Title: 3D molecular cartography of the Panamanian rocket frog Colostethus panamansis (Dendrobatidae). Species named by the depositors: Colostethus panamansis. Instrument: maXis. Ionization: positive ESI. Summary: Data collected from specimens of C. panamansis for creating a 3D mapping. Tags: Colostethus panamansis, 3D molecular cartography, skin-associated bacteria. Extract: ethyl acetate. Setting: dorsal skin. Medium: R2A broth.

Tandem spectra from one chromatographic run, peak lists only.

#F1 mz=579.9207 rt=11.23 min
mz,intensity
146.1415,50
173.1578,39
201.1570,25
213.1250,26
215.1743,8
233.1885,56
234.1916,9
256.2708,100
257.2728,14
284.2714,76
285.2744,18
288.2093,9
296.2545,9
300.2455,8
312.2096,26
314.2686,10
383.2906,11
384.2935,8
399.2614,7
401.3068,11
402.3136,8
413.3400,19
415.3266,9
443.3202,8
496.3897,28
497.3928,8
512.3669,9
514.4078,10

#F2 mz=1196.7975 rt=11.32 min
mz,intensity
201.1562,25
284.2642,26
305.1855,37
520.2865,34
567.3795,25
574.4643,27
575.5876,25
587.5832,28
599.4656,31
623.3759,38
669.3545,27
751.6742,30
785.5465,42
793.4011,25
863.5698,29
875.6662,25
907.7296,28
1059.4222,32
1158.8694,30
1172.9032,34
1173.8987,32
1180.8918,100
1181.9269,96
1182.8363,33
1182.8944,52
1194.9331,29

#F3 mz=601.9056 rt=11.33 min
mz,intensity
153.1497,15
160.1044,8
179.0042,8
181.1170,8
197.1102,8
213.1191,15
234.1917,11
235.0961,9
255.1736,18
256.2717,100
257.2727,25
266.2584,17
284.2714,13
318.7646,11
319.2729,12
320.2146,8
391.2967,8
435.3202,21
456.3188,10
468.3945,8
486.3005,8
495.3768,10
497.3667,10
568.4245,13
569.4150,8
596.4717,8
599.4135,9
599.5901,8

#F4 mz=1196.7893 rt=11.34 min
mz,intensity
147.0928,66
283.3205,71
313.3262,59
330.2729,57
337.2149,60
346.2472,61
353.2534,100
372.1213,68
419.2997,68
452.3417,63
457.3589,68
465.3123,61
479.3042,62
512.3571,73
549.5905,79
575.5927,100
577.6291,80
594.4474,55
673.3619,67
744.5308,58
750.5850,56
809.5604,72
841.5092,70
1014.8077,67
1180.8842,66
1181.9421,90
1192.8906,64
1194.9189,70

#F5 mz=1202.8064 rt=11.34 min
mz,intensity
575.5880,16
595.4821,32
601.9344,16
613.4920,39
657.4660,20
690.6059,20
713.3703,16
726.5842,19
795.6201,26
797.5367,26
798.5551,18
813.6406,20
851.5389,19
908.7462,20
909.7355,19
1128.8494,39
1129.8484,27
1158.8523,69
1159.8649,78
1172.8773,82
1173.8783,39
1180.9280,31
1181.8965,16
1184.8696,18
1197.8962,100
1198.8889,62
1199.8873,71
1200.8909,55

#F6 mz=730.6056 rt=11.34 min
mz,intensity
95.0990,4
121.1203,5
123.1371,5
135.1457,5
146.1397,8
151.1766,8
181.1188,4
194.1605,4
233.2599,4
247.2941,7
252.2875,4
256.2717,8
265.3016,9
294.3274,8
308.3599,4
325.3367,5
339.3446,5
497.4962,4
575.5934,6
576.6361,4
576.9254,4
586.5873,4
587.6154,5
589.6205,100
590.6246,43
591.6190,16
593.6331,5
602.4506,5

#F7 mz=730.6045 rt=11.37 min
mz,intensity
95.1037,3
97.1172,5
109.1221,5
112.0711,3
121.1205,6
123.1405,3
136.1433,4
151.1739,5
163.1786,8
184.1060,10
238.2628,4
251.2776,4
255.0598,3
256.2744,6
265.0317,4
265.2983,16
266.2960,3
294.3257,5
329.1527,4
333.2178,4
339.3518,6
359.2466,5
399.2229,3
575.6006,8
576.6029,5
589.6211,100
590.6279,47
591.6209,12

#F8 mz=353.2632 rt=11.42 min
mz,intensity
95.0984,8
107.0665,7
111.0434,6
120.0994,6
133.0765,6
135.1424,7
147.1203,26
151.0572,6
159.1173,16
168.1345,6
175.1169,100
176.1240,26
177.1212,7
183.1292,12
184.1288,6
186.1441,6
189.0928,6
189.1358,20
190.1427,9
203.1524,10
206.0961,19
255.1734,6
291.1882,6
308.1817,17
309.1947,35
311.1847,6
335.1807,7
351.2630,8

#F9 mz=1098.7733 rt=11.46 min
mz,intensity
201.1620,22
284.1642,20
284.2625,22
397.1635,20
399.3211,21
401.3085,30
413.3337,22
482.3794,25
496.4057,20
567.4344,58
568.4406,21
581.4576,89
582.4585,59
603.4810,31
607.4510,26
668.5076,47
680.5480,25
686.5217,100
687.5430,28
700.5287,32
815.5848,44
816.5919,26
829.6074,73
830.6138,21
898.6826,28
950.7099,20
1080.8387,84
1081.8457,54

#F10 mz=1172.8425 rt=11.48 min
mz,intensity
284.2760,9
413.3393,12
496.3918,26
497.3947,14
510.4096,12
511.4124,10
514.3997,14
528.4250,10
546.4435,27
547.4465,11
609.4858,100
610.4890,32
627.4989,63
628.5118,16
740.6115,62
741.6129,29
809.6293,36
810.6408,15
827.6619,31
828.6637,13
922.7352,53
923.7466,45
924.7578,14
940.7637,14
941.7598,12
1027.7969,34
1028.8109,15
1154.9220,9

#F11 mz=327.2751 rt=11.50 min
mz,intensity
121.0924,18
122.1290,8
139.1101,6
141.1208,7
147.1416,7
149.0904,7
151.1013,6
162.0496,10
176.1774,8
208.1284,6
209.1586,6
212.1888,8
215.1573,33
216.1590,12
242.1790,6
259.1633,8
266.1901,8
268.1786,7
269.2040,15
270.2161,7
271.1356,9
271.2268,100
272.2343,14
274.1847,6
284.2354,9
297.2425,13
298.2566,7
311.2758,8

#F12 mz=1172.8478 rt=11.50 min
mz,intensity
201.1602,14
213.1260,12
401.3125,11
427.3489,9
496.3916,32
514.4025,11
528.4255,11
546.4400,40
547.4615,9
609.4903,100
610.4980,44
611.5024,9
627.4999,92
628.5035,18
740.6108,99
741.6180,45
809.6492,56
810.6692,15
827.6668,24
828.6711,14
922.7514,63
923.7439,34
924.7358,16
940.7445,14
941.7559,10
1027.7932,40
1028.8094,15
1170.7887,13

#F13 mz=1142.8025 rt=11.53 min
mz,intensity
312.2065,23
494.3549,15
496.3875,41
532.4320,25
548.4167,15
550.3889,13
565.4543,18
593.4507,21
594.4479,20
595.4771,60
596.4752,19
611.4701,23
714.5674,22
715.5647,19
732.5270,16
825.5882,17
843.6299,100
844.6395,23
859.6524,21
925.7112,13
1106.8625,23
1124.8826,81
1125.8832,26
1126.8624,21
1126.9199,15
1138.7957,30
1139.7932,41
1140.8230,26

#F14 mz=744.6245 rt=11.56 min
mz,intensity
103.1382,4
109.1195,8
111.1346,4
113.1522,4
121.1229,5
122.1229,3
149.1599,4
184.1025,5
225.1326,3
247.2933,4
265.2971,7
274.3275,4
308.3466,5
309.2199,4
339.3456,9
380.2064,4
387.1572,5
392.3753,3
407.3513,6
577.6202,4
593.9299,3
602.6085,5
603.6376,100
604.6399,46
605.6415,16
664.1591,4
741.4459,3
742.6190,3

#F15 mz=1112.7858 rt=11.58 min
mz,intensity
213.1232,22
242.2531,21
256.2696,18
270.2520,39
312.2079,18
332.2723,15
419.3210,19
482.3735,51
483.3754,18
496.3829,20
518.4131,18
532.4288,27
581.4541,86
582.4587,33
595.4728,37
631.5121,16
700.5468,17
712.5743,17
714.5594,55
715.5697,25
825.6068,16
829.6048,16
830.6102,15
843.6274,100
844.6284,41
894.7128,15
1094.8660,71
1095.8580,42

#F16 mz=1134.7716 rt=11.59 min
mz,intensity
184.1005,40
284.2687,42
445.2024,36
482.3706,34
504.3141,35
549.5754,75
550.5856,56
581.4471,45
582.4644,55
585.3968,50
597.4561,32
683.5432,37
698.5701,34
712.6195,35
714.5919,33
716.5273,33
726.6128,34
767.7083,38
844.6129,56
845.6279,32
852.5071,33
1021.7397,36
1095.8763,40
1096.8580,37
1113.8844,89
1114.9014,100
1116.8154,40
1130.8669,32

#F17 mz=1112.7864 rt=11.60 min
mz,intensity
213.1254,13
242.2507,19
270.2540,40
312.2089,22
383.2937,12
399.3216,14
431.2867,13
482.3706,56
483.3759,21
532.4259,39
553.4531,12
581.4567,100
582.4584,40
583.4479,14
599.4640,17
631.5119,20
694.5601,15
696.5569,15
712.5695,23
714.5610,61
715.5647,24
825.6177,23
843.6279,93
844.6279,51
894.7108,19
1094.8608,67
1095.8633,44
1096.8601,17

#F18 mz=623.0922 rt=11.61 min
mz,intensity
269.9849,6
287.9966,6
289.9956,7
290.9785,6
312.0019,7
332.0113,11
334.0099,6
352.0175,11
353.0090,6
374.0290,5
394.0385,20
414.0476,14
416.0461,14
456.0645,17
458.0710,8
476.0736,23
478.0702,42
479.0768,7
540.0994,100
541.1064,9
558.1136,29

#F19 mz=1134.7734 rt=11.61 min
mz,intensity
267.2602,59
270.2545,62
312.2130,78
426.3127,47
443.3261,41
473.3912,54
483.3849,55
485.3693,49
532.4064,48
550.3561,46
585.3933,62
589.6160,44
607.4556,44
715.5829,47
734.5995,50
738.6634,44
826.6055,54
840.6293,44
843.6344,43
844.6321,72
852.4857,43
1020.8090,44
1094.8710,46
1095.8641,76
1112.8660,65
1112.9460,42
1113.8610,100
1114.8732,65

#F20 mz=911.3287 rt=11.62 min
mz,intensity
103.0935,13
119.0610,5
143.1019,8
147.1247,8
147.1736,4
156.9902,5
193.1228,5
230.1364,6
237.1093,5
317.1196,5
325.3463,4
332.2945,6
348.2392,4
356.1485,8
394.3981,4
554.1044,100
555.0941,5
563.6090,5
575.6005,5
583.4699,5
600.2849,4
605.6377,6
686.1900,6
734.5888,5
819.5594,5
908.5897,5
909.5720,7
909.7748,5

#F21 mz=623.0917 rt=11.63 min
mz,intensity
126.0114,4
269.9821,4
274.9749,4
289.9930,6
290.9761,4
310.0021,3
312.0018,4
330.0162,5
332.0124,12
334.0075,6
352.0236,8
354.0201,7
354.9983,4
372.0358,4
374.0285,4
394.0378,20
414.0475,17
416.0469,13
417.0280,5
456.0653,17
458.0606,7
476.0756,21
478.0714,32
540.0997,100
541.1044,11
558.1118,28
559.1129,5

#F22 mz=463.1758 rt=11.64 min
mz,intensity
101.0926,4
167.0848,8
207.0709,15
209.0450,7
211.0667,7
223.1012,37
224.1070,10
225.0816,100
226.0851,25
227.0648,18
228.0803,6
245.0812,5
267.0461,4
268.0415,4
269.0186,7
280.2049,8
281.1004,15
282.1038,9
283.0831,10
285.0602,14
286.0599,4
297.1259,6
299.1130,93
300.1132,26
301.1051,7
325.3322,18
355.1364,7
418.2623,8

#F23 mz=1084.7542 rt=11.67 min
mz,intensity
228.2372,27
256.2343,32
312.2061,23
385.3050,27
468.3517,47
469.3602,22
518.4097,27
519.4131,19
567.4412,88
568.4329,48
617.5102,17
618.4938,22
680.5407,39
682.5229,25
698.5596,20
700.5471,95
701.5591,17
794.5754,17
811.5999,26
812.6066,19
829.6055,100
830.6149,39
866.6830,18
880.6973,17
1056.8306,26
1066.8318,58
1067.8256,45
1068.8312,20

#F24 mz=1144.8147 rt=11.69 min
mz,intensity
256.2691,9
284.2698,37
298.1925,9
413.3349,24
482.3687,39
483.3752,8
498.3363,11
500.3817,22
546.4446,16
547.4512,9
581.4540,100
582.4574,38
583.4580,11
599.4708,79
600.4732,20
712.5718,77
713.5703,30
714.5728,8
781.6122,40
782.6110,21
799.6193,24
800.6203,16
894.7093,56
895.7145,33
896.7142,11
912.7292,19
999.7722,27
1000.7787,14

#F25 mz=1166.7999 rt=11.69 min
mz,intensity
146.1475,18
175.1625,18
185.1469,19
211.0122,19
242.2196,21
267.1655,18
289.2023,23
383.2968,21
426.3281,20
465.4969,27
561.3749,21
575.5853,28
581.4588,35
599.4680,42
649.4700,22
667.4940,18
690.6221,20
712.5820,20
756.5813,23
821.6100,28
894.7275,23
895.7208,35
1000.6671,18
1026.7051,19
1144.8411,36
1148.8842,19
1163.8402,24
1164.8948,100

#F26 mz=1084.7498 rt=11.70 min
mz,intensity
164.0385,20
256.2304,35
296.2420,16
300.2512,16
401.3139,16
450.3315,28
468.3477,43
496.3982,17
500.3873,16
518.4017,27
549.5942,15
567.4379,100
568.4386,37
617.4838,18
680.5369,21
698.5583,17
699.5705,20
700.5488,62
701.5563,21
712.6154,15
730.5316,15
768.5895,17
811.6060,23
829.6072,58
830.6011,20
1050.8036,14
1066.8159,51
1067.8367,32

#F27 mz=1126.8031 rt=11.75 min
mz,intensity
256.2694,41
284.2682,45
312.2048,23
401.3048,16
496.3900,63
514.4115,17
532.4263,54
533.4199,17
595.4715,100
596.4720,43
631.5186,25
696.5597,17
708.5793,27
714.5651,55
715.5652,36
716.5677,15
726.5847,28
825.6329,19
826.6163,17
843.6304,94
844.6356,55
845.6343,15
909.7401,14
995.7751,20
1098.8953,14
1108.8794,70
1109.8804,80
1110.8851,18

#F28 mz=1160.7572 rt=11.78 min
mz,intensity
284.2669,25
312.2102,25
350.2324,32
459.2875,25
496.3889,55
514.3473,53
548.3785,25
550.3840,26
566.3827,53
595.4767,100
596.4704,47
613.4420,60
665.4608,32
726.5798,31
732.5212,40
742.5249,34
748.5172,70
749.5299,27
829.5745,25
861.5852,80
862.5947,32
877.5902,64
908.7255,31
1096.8418,35
1142.8610,54
1143.8313,43
1144.7882,37
1144.8204,39

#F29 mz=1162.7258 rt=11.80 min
mz,intensity
302.2331,30
419.2694,21
431.2872,24
496.3943,25
514.3484,77
550.3890,38
566.3811,38
595.4697,37
613.4291,68
614.4376,33
665.4576,27
714.5031,25
726.5410,21
732.5268,93
733.5207,33
748.5156,41
749.5244,28
831.5885,24
861.5818,60
862.5910,40
877.5759,38
1142.8308,31
1142.8820,30
1143.8427,28
1144.7925,41
1145.7870,35
1146.7937,31
1160.8444,100

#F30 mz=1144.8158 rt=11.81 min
mz,intensity
355.1314,29
413.3398,27
482.3731,38
497.3989,23
532.4188,42
549.5703,30
581.4563,100
595.4766,62
596.4821,27
599.4696,70
712.5655,98
713.5674,38
714.5624,49
715.5710,27
781.6041,32
799.6094,34
843.6253,45
894.6996,76
895.6858,27
924.7181,29
999.7667,52
1108.8920,25
1109.8733,25
1124.8678,29
1125.8971,25
1126.8921,68
1127.8923,26
1142.8868,90

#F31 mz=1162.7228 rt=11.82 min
mz,intensity
213.1214,23
284.2750,17
302.2308,36
514.3507,49
515.3449,24
550.3844,44
551.3923,17
566.3920,25
595.4772,35
613.4296,100
614.4349,47
631.4365,21
665.4778,18
726.5511,20
732.5209,65
733.5231,33
744.5480,25
748.5180,20
843.5720,19
861.5945,65
862.5828,28
877.5830,20
944.6499,19
1142.8582,18
1144.7783,45
1145.7882,44
1146.8085,18
1160.8521,68

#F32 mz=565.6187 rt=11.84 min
mz,intensity
100.0931,4
113.0810,4
123.0620,8
137.1537,4
147.1430,4
152.0837,4
173.1615,5
181.0705,4
234.0209,4
239.2198,4
260.1487,4
274.1520,4
281.3463,21
282.3269,100
283.3323,23
299.3597,16
300.3593,8
304.1796,4
309.3819,20
310.3629,91
311.3658,26
327.3888,15
351.2822,4
352.2827,4
399.3531,5
411.4417,4
477.2881,4
563.4832,4

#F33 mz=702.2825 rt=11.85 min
mz,intensity
109.1186,7
115.0949,7
167.0833,16
223.1003,38
224.1074,13
225.0828,18
227.0736,8
267.0488,7
281.0961,9
285.0574,23
294.3293,10
299.1114,42
300.1081,10
325.3294,6
341.0800,12
355.1309,100
356.1335,27
357.1249,10
359.0885,43
360.0932,15
371.1611,36
373.1500,13
429.1587,15
549.5823,9
561.5734,7
563.5994,70
564.6073,15
565.6021,11

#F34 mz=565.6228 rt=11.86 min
mz,intensity
122.1173,4
123.0624,4
179.0980,5
197.1057,5
206.1063,4
210.2174,4
215.1996,4
235.2098,4
243.9840,4
281.3463,24
282.3275,100
283.3305,19
284.3393,9
299.3532,35
300.3579,6
309.3822,19
310.3635,98
311.3672,22
312.3822,5
321.1421,5
327.3968,17
328.3965,5
361.2654,3
445.3496,5
483.8938,4
517.3283,5
562.4990,7
563.4240,4

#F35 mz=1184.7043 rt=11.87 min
mz,intensity
115.0955,13
257.2780,13
269.1123,14
279.1284,12
342.3784,16
410.2843,12
485.3118,12
494.2892,12
502.1395,12
503.3709,14
506.1890,14
515.3135,13
608.1918,14
621.4740,13
685.6866,16
700.5353,13
753.6667,14
776.5944,20
928.4711,15
1038.5669,12
1118.8252,15
1119.8289,15
1120.8754,15
1180.8864,66
1181.1309,16
1181.8644,49
1181.9241,33
1182.8300,100

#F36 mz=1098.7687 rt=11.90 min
mz,intensity
228.2341,12
256.2348,33
401.3091,14
419.3187,12
468.3502,68
469.3531,16
532.4261,32
533.4324,11
539.4380,20
567.4362,100
568.4359,31
585.4495,14
631.5128,19
680.5386,16
681.5332,11
696.5447,17
698.5533,18
714.5602,59
715.5667,19
767.5942,13
825.6103,22
843.6266,61
844.6245,28
880.6874,17
967.7461,13
1080.8350,57
1081.8401,32
1082.8425,11

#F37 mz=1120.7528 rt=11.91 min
mz,intensity
164.0413,21
229.2421,22
253.2631,17
256.2279,17
257.2350,19
425.3019,23
468.3458,39
503.3787,18
532.4251,28
533.4308,23
540.4387,17
567.4281,79
568.4451,29
680.5494,21
714.5632,43
715.5652,38
767.6149,21
781.9825,18
843.6195,30
844.6309,28
1020.7736,33
1080.8417,16
1081.8384,46
1082.8468,43
1098.8472,100
1099.8579,94
1100.8571,73
1101.8457,18

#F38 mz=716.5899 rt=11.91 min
mz,intensity
95.1016,4
109.1225,8
121.1181,4
123.1376,4
135.1383,7
137.1527,3
149.1602,5
237.2615,6
265.3007,8
280.3131,5
282.3272,4
308.3456,5
309.3493,3
339.3537,3
575.6022,100
576.6076,30
577.6171,64
578.6235,25
579.6161,3

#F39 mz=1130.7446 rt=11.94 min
mz,intensity
284.2735,49
302.2292,64
423.2610,24
496.3856,53
514.3428,58
518.4106,87
536.3643,51
595.4739,90
596.4813,26
613.4265,63
613.4713,34
614.4423,44
631.4462,24
635.4517,35
700.5345,50
712.5209,26
718.4984,53
719.5044,24
726.5448,25
829.6058,100
830.6091,45
847.5646,41
848.5726,27
1112.8240,84
1113.8130,47
1114.7959,27
1120.8497,43
1121.8459,23

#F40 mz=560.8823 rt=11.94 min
mz,intensity
102.0753,7
153.1522,8
156.1249,10
168.0908,6
173.1086,6
197.1205,6
213.1208,7
227.0922,8
228.2355,100
229.2383,14
233.2029,7
256.2320,22
257.2377,7
282.3275,9
288.0532,6
321.3058,7
383.3140,7
429.2403,7
441.2614,8
442.3291,7
461.3700,7
480.1898,7
517.3670,6
518.3786,7
538.3962,6
554.4052,7
559.2354,23
559.3030,7

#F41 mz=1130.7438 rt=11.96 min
mz,intensity
213.1228,18
256.2740,17
284.2711,36
312.2094,18
496.3895,45
497.3901,19
514.3484,18
518.4084,30
536.3716,34
567.4742,16
595.4698,100
596.4764,16
613.4297,46
613.4786,21
614.4272,23
614.5011,18
700.5403,27
708.5717,17
718.5173,35
719.5109,27
726.5899,19
829.5462,22
829.6171,24
847.5683,47
848.5757,32
1102.8246,16
1112.8225,57
1113.8265,53

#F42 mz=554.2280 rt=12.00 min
mz,intensity
223.1004,88
224.1020,29
225.0813,76
226.0830,17
227.0571,9
227.0812,12
267.0449,14
269.0269,5
270.0261,6
281.0979,18
282.1016,7
283.0803,6
285.0581,62
286.0576,12
287.0586,10
297.1309,7
299.1139,83
300.1160,22
301.1130,16
303.0745,13
304.0709,5
355.1317,100
356.1305,39
357.1286,20
358.1264,5
359.0872,8
371.1659,15
373.1486,13

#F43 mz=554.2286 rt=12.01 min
mz,intensity
167.0824,7
207.0676,9
223.1021,89
224.1033,18
225.0814,85
226.0806,17
227.0598,10
267.0446,15
269.0279,8
281.0997,14
282.1039,6
285.0581,65
286.0593,14
287.0577,12
297.1340,5
299.1135,95
300.1134,23
301.1105,15
303.0717,14
304.0722,5
355.1305,100
356.1316,36
357.1293,22
359.0935,9
371.1657,14
372.1638,8
373.1484,8
374.1477,4

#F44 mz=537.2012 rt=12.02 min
mz,intensity
155.1334,7
223.1029,27
224.1093,8
225.0809,27
226.0825,8
236.1788,6
267.0472,15
269.0199,7
281.0912,7
281.3441,15
282.3275,100
283.0758,7
283.3330,18
285.0594,32
286.0596,17
287.0541,7
295.1646,7
299.1127,22
299.3625,21
301.0875,9
303.0761,13
355.1300,22
356.1279,7
357.1279,10
373.1545,10
461.3583,18
462.3604,6
486.3858,7

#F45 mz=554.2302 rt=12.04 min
mz,intensity
167.0857,11
207.0727,8
223.1010,89
224.1030,23
225.0813,92
226.0803,19
227.0825,7
243.0958,5
267.0441,13
269.0306,11
281.1002,23
282.0999,7
285.0595,59
286.0640,9
287.0578,8
299.1144,93
300.1141,29
301.1079,11
303.0722,22
304.0757,8
305.0652,4
355.1313,100
356.1321,33
357.1313,14
359.0886,7
371.1650,17
372.1669,4
373.1542,10

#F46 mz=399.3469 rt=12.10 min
mz,intensity
120.0624,24
146.0504,27
155.0198,26
159.1138,35
166.1125,29
189.1429,31
197.1116,32
203.1445,32
209.1239,25
220.1508,35
221.1540,38
225.1043,25
231.1494,26
252.1483,30
264.1481,27
269.1917,25
291.2171,23
293.2184,32
331.2534,24
336.2825,100
355.2654,29
356.2574,26
363.3833,24
380.2753,35
380.3014,29
382.2793,23
397.3646,42
397.4096,29

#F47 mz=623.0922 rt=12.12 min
mz,intensity
126.0126,6
289.9968,7
290.9781,6
291.9861,7
310.0068,4
312.0021,5
330.0147,5
332.0091,15
334.0065,5
352.0216,11
374.0258,4
392.0428,6
394.0387,24
414.0445,19
415.0480,5
416.0420,17
456.0632,29
476.0734,21
477.0815,5
478.0715,44
479.0668,6
540.0978,100
541.1019,15
558.1116,39
559.1166,5

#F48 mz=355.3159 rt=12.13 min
mz,intensity
95.1017,35
103.0926,46
110.0892,34
111.0613,30
112.0941,38
118.0991,50
123.1058,32
165.1149,39
167.0788,38
181.0809,39
187.0255,41
191.1568,34
193.1167,31
197.1253,34
203.0762,35
235.0619,46
240.2662,38
251.0853,36
253.1994,38
255.0746,100
295.2899,31
308.2466,36
311.2489,32
313.2673,30
315.2789,32
337.3872,38
353.3304,37
353.4171,31

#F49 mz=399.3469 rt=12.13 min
mz,intensity
95.1109,39
111.0803,30
111.1006,27
116.0506,32
118.1080,27
127.1340,28
161.1171,25
193.1202,36
206.0550,24
208.1430,24
217.1406,28
220.1212,28
243.1129,38
251.0764,30
251.1302,25
253.1928,24
255.1926,32
261.1772,29
283.3001,29
292.2278,39
313.0980,31
323.2354,25
336.2878,100
337.2954,48
356.2775,28
381.1267,30
397.3588,45
397.4238,24

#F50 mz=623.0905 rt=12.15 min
mz,intensity
245.9800,4
247.9742,4
269.9851,5
289.9921,8
290.9716,5
291.9908,5
292.9698,5
312.0020,5
330.0154,6
332.0126,17
352.0185,7
354.0180,8
374.0300,4
394.0390,24
414.0457,14
416.0436,21
456.0660,22
458.0596,6
476.0764,18
478.0697,33
538.1048,4
540.0974,100
541.0988,11
558.1081,30
559.1163,5
620.5431,7

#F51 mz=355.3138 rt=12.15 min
mz,intensity
98.0509,60
113.1177,58
120.1057,61
129.1304,62
137.1421,65
149.1205,62
151.0959,67
153.0764,66
154.1404,64
156.1677,69
158.0936,79
163.1596,76
164.1812,100
173.0511,58
183.1711,56
187.0751,67
191.1714,70
193.1537,56
227.0649,51
236.1346,55
239.1150,57
241.1420,71
255.0786,56
287.0370,52
310.2689,87
312.2235,53
313.2262,60
313.2586,59
